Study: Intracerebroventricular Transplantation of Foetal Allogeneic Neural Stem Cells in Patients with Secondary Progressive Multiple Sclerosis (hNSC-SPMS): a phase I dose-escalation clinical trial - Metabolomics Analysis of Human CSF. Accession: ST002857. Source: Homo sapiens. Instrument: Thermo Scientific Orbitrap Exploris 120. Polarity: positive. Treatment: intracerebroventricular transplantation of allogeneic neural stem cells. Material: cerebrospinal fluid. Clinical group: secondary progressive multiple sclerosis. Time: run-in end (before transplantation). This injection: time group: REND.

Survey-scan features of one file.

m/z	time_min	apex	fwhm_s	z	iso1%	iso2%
250.9959	0.68	4.6e5	2	-	-	-
506.8686	0.68	4.3e5	1	-	-	-
378.7291	0.68	4.1e5	2	-	-	-
185.0420	0.68	4.0e5	4	-	-	-
426.8688	0.68	3.9e5	2	-	-	-
484.8276	0.68	3.9e5	2	-	-	-
564.5851	0.68	3.6e5	2	-	-	-
542.7861	0.68	3.6e5	2	-	-	-
480.8333	0.68	3.5e5	1	-	-	-
600.7452	0.68	3.5e5	2	-	-	-
658.7044	0.68	3.3e5	2	-	-	-
798.4167	0.68	3.1e5	2	-	-	-
602.5757	0.68	3.1e5	2	-	-	-
538.7918	0.68	3.1e5	1	-	-	-
368.9102	0.68	2.6e5	2	-	-	-
796.4199	0.68	2.3e5	1	-	-	-
446.9127	0.68	2.3e5	1	-	-	-
800.4141	0.68	2.2e5	1	-	-	-
221.0246	0.68	2.2e5	1	-	-	-
788.4336	0.68	2.2e5	1	-	-	-
660.7010	0.68	2.2e5	1	-	-	-
502.6323	0.68	2.1e5	1	-	-	-
189.1345	0.68	2.0e5	1	-	-	-
544.7832	0.68	1.9e5	2	-	-	-
840.4009	0.68	1.9e5	1	-	-	-
900.3568	0.68	1.8e5	1	-	-	-
596.7505	0.68	1.7e5	1	-	-	-
956.3183	0.68	1.7e5	1	-	-	-
486.8246	0.68	1.6e5	1	-	-	-
728.6745	0.69	6.4e5	1	-	-	-
844.5915	0.69	6.1e5	1	-	-	-
778.4484	0.69	5.7e5	2	-	-	-
786.6330	0.69	5.5e5	1	-	-	-
608.7632	0.69	5.4e5	1	-	-	-
842.5943	0.69	5.4e5	1	-	-	-
614.7542	0.69	5.3e5	1	-	-	-
436.8842	0.69	5.3e5	1	-	-	-
788.6303	0.69	5.2e5	1	-	-	-
550.8046	0.69	5.1e5	1	-	-	-
726.6771	0.69	5.0e5	1	-	-	-
902.5504	0.69	4.5e5	1	-	-	-
730.6718	0.69	4.5e5	1	-	-	-
784.6363	0.69	4.4e5	1	-	-	-
848.5854	0.69	4.4e5	1	-	-	-
666.7217	0.69	4.3e5	1	-	-	-
556.7957	0.69	3.7e5	1	-	-	-
904.5476	0.69	3.5e5	1	-	-	-
90.0550	0.69	3.4e5	4	-	-	-
674.7099	0.69	3.0e5	1	-	-	-
790.6275	0.69	2.7e5	1	-	-	-
510.8168	0.69	2.6e5	1	-	-	-
732.6688	0.69	2.5e5	1	-	-	-
263.0082	0.69	2.3e5	1	-	-	-
898.3600	0.69	2.2e5	1	-	-	-
900.5528	0.69	2.1e5	1	-	-	-
602.7423	0.69	1.9e5	1	-	-	-
512.8138	0.69	1.9e5	1	-	-	-
802.4103	0.69	1.4e5	2	-	-	-
279.9465	0.69	1.2e5	1	-	-	-
499.0335	0.69	5.1e5	1	-	-	-
354.0772	0.69	4.4e5	2	-	-	-
231.1451	0.69	3.2e5	2	-	-	-
434.8871	0.69	3.2e5	1	-	-	-
616.9477	0.69	3.1e5	1	-	-	-
211.0187	0.69	3.1e5	1	-	-	-
614.9509	0.69	2.4e5	1	-	-	-
117.0548	0.69	1.9e5	2	-	-	-
87.0806	0.69	1.8e5	2	-	-	-
103.0392	0.69	1.8e5	2	-	-	-
429.0622	0.69	1.7e5	1	-	-	-
412.0359	0.69	1.7e5	2	-	-	-
356.8813	0.70	5.2e5	1	-	-	-
298.9227	0.70	4.8e5	1	-	-	-
228.1225	0.70	4.4e5	1	-	-	-
249.1557	0.70	3.6e5	1	-	-	-
133.0738	0.70	2.4e5	1	-	-	-
162.9977	0.70	2.4e5	1	-	-	-
233.0631	0.70	2.3e5	2	-	-	-
310.1133	0.70	2.2e5	4	-	-	-
335.0948	0.70	1.9e5	1	-	-	-
145.0472	0.70	1.7e5	1	-	-	-
116.0707	0.70	4.9e5	1	-	-	-
131.1180	0.70	2.8e5	1	-	-	-
245.1357	0.70	2.5e5	1	-	-	-
294.9569	0.70	1.3e5	2	-	-	-
186.0760	0.70	1.1e5	2	-	-	-
246.1084	0.70	8.7e4	2	-	-	-
244.0791	0.71	5.3e5	3	-	-	-
257.0744	0.71	3.9e5	1	-	-	-
95.0605	0.71	3.2e5	1	-	-	-
143.0816	0.71	2.6e5	1	-	-	-
197.1131	0.71	2.4e5	1	-	-	-
190.0710	0.71	1.8e5	1	-	-	-
176.1029	0.71	1.4e5	2	-	-	-
235.0788	0.71	1.1e5	3	-	-	-
171.1128	0.71	6.6e5	1	-	-	-
242.9855	0.71	6.3e5	1	-	-	-
148.0604	0.71	6.0e5	1	-	-	-
232.1543	0.71	5.2e5	1	-	-	-
211.0689	0.71	5.0e5	1	-	-	-
276.1441	0.71	4.9e5	1	-	-	-
245.0768	0.71	4.7e5	1	-	-	-
229.0319	0.71	4.4e5	1	-	-	-
256.0928	0.71	4.3e5	1	-	-	-
560.1352	0.71	4.2e5	1	-	-	-
558.1334	0.71	4.2e5	1	-	-	-
111.0555	0.71	4.0e5	2	-	-	-
274.0921	0.71	4.0e5	1	-	-	-
562.1382	0.71	4.0e5	1	-	-	-
183.0847	0.71	3.8e5	1	-	-	-
291.0700	0.71	3.8e5	1	-	-	-
153.0407	0.71	3.7e5	1	-	-	-
497.0025	0.71	3.6e5	1	-	-	-
172.1332	0.71	3.4e5	1	-	-	-
559.1344	0.71	3.4e5	1	-	-	-
279.0704	0.71	3.4e5	1	-	-	-
417.0615	0.71	3.3e5	1	-	-	-
163.1230	0.71	3.2e5	1	-	-	-
349.0615	0.71	3.1e5	1	-	-	-
283.1400	0.71	3.0e5	1	-	-	-
176.1281	0.71	3.0e5	1	-	-	-
189.0733	0.71	2.8e5	1	-	-	-
233.1132	0.71	2.8e5	1	-	-	-
153.0658	0.71	2.6e5	1	-	-	-
226.0450	0.71	2.6e5	1	-	-	-
212.1030	0.71	2.5e5	1	-	-	-
158.1176	0.71	2.5e5	1	-	-	-
102.1279	0.71	2.5e5	2	-	-	-
218.9875	0.71	2.4e5	1	-	-	-
234.1700	0.71	2.3e5	1	-	-	-
217.1546	0.71	2.2e5	1	-	-	-
190.1437	0.71	2.1e5	1	-	-	-
212.9995	0.71	2.1e5	1	-	-	-
251.0139	0.71	2.0e5	1	-	-	-
224.1280	0.71	1.9e5	1	-	-	-
188.1281	0.71	1.7e5	1	-	-	-
396.8781	0.71	1.7e5	1	-	-	-
125.0711	0.71	1.7e5	1	-	-	-
101.0599	0.71	1.6e5	2	-	-	-
150.9978	0.71	1.6e5	1	-	-	-
152.0473	0.71	1.6e5	2	-	-	-
106.0501	0.71	1.6e5	2	-	-	-
165.0134	0.71	1.5e5	1	-	-	-
292.1027	0.71	1.2e5	2	-	-	-
176.0658	0.71	1.2e5	1	-	-	-
246.0907	0.71	1.2e5	1	-	-	-
158.1540	0.71	8.3e4	2	-	-	-
520.1391	0.71	7.8e4	67	-	-	-
148.0427	0.71	3.9e5	1	-	-	-
114.0552	0.71	3.6e5	2	-	-	-
271.2268	0.71	3.3e5	68	-	-	-
173.0785	0.71	2.8e5	1	-	-	-
133.0496	0.71	1.9e5	1	-	-	-
146.0812	0.71	1.9e5	2	-	-	-
115.0504	0.71	1.7e5	1	-	-	-
128.0707	0.71	1.2e5	5	-	-	-
186.1125	0.71	1.2e5	1	-	-	-
253.2162	0.71	1.1e5	68	-	-	-
168.0631	0.71	1.1e5	1	-	-	-
143.0339	0.71	1.1e5	5	-	-	-
269.1384	0.71	1.0e5	66	-	-	-
163.0602	0.71	9.5e4	5	-	-	-
124.0394	0.71	8.2e4	4	-	-	-
360.1016	0.71	6.4e4	2	-	-	-
132.9873	0.72	6.5e5	1	-	-	-
217.1045	0.72	3.2e5	1	-	-	-
272.0199	0.72	2.5e5	1	-	-	-
94.0652	0.72	1.7e5	2	-	-	-
210.0501	0.72	1.3e5	2	-	-	-
170.0964	0.72	1.3e5	67	-	-	-
126.0551	0.72	1.2e5	5	-	-	-
297.2424	0.72	1.1e5	67	-	-	-
294.0020	0.72	9.0e4	1	-	-	-
273.0969	0.72	8.7e4	67	-	-	-
192.9614	0.72	7.6e4	1	-	-	-
76.0393	0.72	6.7e4	1	-	-	-
84.0445	0.72	4.0e5	3	-	-	-
102.0552	0.72	2.3e5	5	-	-	-
171.1492	0.72	1.8e5	14	-	-	-
593.1581	0.72	1.4e5	67	-	-	-
373.0248	0.72	1.2e5	2	-	-	-
233.9822	0.72	9.7e4	1	-	-	-
151.0353	0.72	9.2e4	12	-	-	-
308.8787	0.72	8.7e4	1	-	-	-
499.0335	0.72	8.1e4	1	-	-	-
424.8719	0.72	5.3e4	1	-	-	-
554.7987	0.72	5.0e4	2	-	-	-
319.9730	0.72	4.8e4	2	-	-	-
329.1596	0.73	5.4e5	68	-	-	-
140.0682	0.73	3.6e5	2	-	-	-
667.1770	0.73	9.5e4	67	-	-	-
498.8370	0.73	6.7e4	2	-	-	-
156.0421	0.73	5.6e4	2	-	-	-
327.2530	0.73	5.2e4	7	-	-	-
195.1227	0.73	5.1e4	1	-	-	-
187.1263	0.73	5.0e4	4	-	-	-
188.1393	0.73	4.1e4	1	-	-	-
263.0164	0.73	9.9e4	3	-	-	-
175.0899	0.73	6.2e4	65	-	-	-
376.7321	0.73	6.1e4	4	-	-	-
